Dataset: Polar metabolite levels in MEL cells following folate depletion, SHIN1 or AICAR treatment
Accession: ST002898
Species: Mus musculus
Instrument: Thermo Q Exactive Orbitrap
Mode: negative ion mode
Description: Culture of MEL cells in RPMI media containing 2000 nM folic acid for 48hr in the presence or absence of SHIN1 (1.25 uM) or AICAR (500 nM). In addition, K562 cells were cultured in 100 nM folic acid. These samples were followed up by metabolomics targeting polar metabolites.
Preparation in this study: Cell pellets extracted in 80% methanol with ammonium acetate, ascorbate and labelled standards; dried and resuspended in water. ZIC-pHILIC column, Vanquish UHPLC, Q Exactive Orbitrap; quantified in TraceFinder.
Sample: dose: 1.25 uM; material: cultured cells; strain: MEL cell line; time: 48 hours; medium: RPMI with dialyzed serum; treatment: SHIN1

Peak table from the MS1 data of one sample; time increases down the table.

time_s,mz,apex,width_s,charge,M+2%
11,94.993,7.0e4,8,-,-
12,95.980,2.6e5,24,-,-
14,105.019,2.3e5,26,-,-
15,96.977,1.6e5,39,-,-
17,140.978,9.9e4,92,-,-
20,94.993,7.9e4,15,-,-
21,141.923,7.0e4,18,-,-
26,232.924,1.8e5,6,-,-
26,146.966,8.3e4,6,-,-
29,75.009,1.6e5,12,-,-
32,100.985,6.0e5,233,-,-
32,89.024,1.4e5,18,-,-
37,95.980,2.3e5,8,-,-
38,105.019,2.3e5,9,-,-
44,87.009,9.7e4,23,-,-
46,105.019,2.3e5,21,-,-
56,95.980,2.5e5,35,-,-
59,96.977,1.7e5,44,-,-
64,116.928,3.8e5,39,-,-
94,170.997,8.2e4,80,-,-
95,141.923,8.0e4,85,-,-
98,865.506,9.7e5,10,1,-
98,911.567,4.9e5,14,1,24
98,836.547,4.2e5,16,1,14
98,832.515,3.9e5,10,1,-
98,773.537,3.7e5,13,1,29
98,793.505,2.7e5,12,1,-
98,745.504,2.1e5,12,-,-
98,907.536,2.0e5,15,1,-
98,791.490,1.4e5,10,1,-
98,817.505,1.3e5,7,1,-
98,403.753,1.1e5,13,2,-
98,771.521,9.1e4,15,-,-
98,843.522,9.1e4,10,1,-
98,772.527,7.3e4,16,-,-
98,580.364,7.0e4,10,2,-
98,797.536,6.8e4,10,1,-
98,579.356,6.1e4,9,-,-
100,834.530,6.9e5,12,1,-
100,747.520,5.7e5,13,1,-
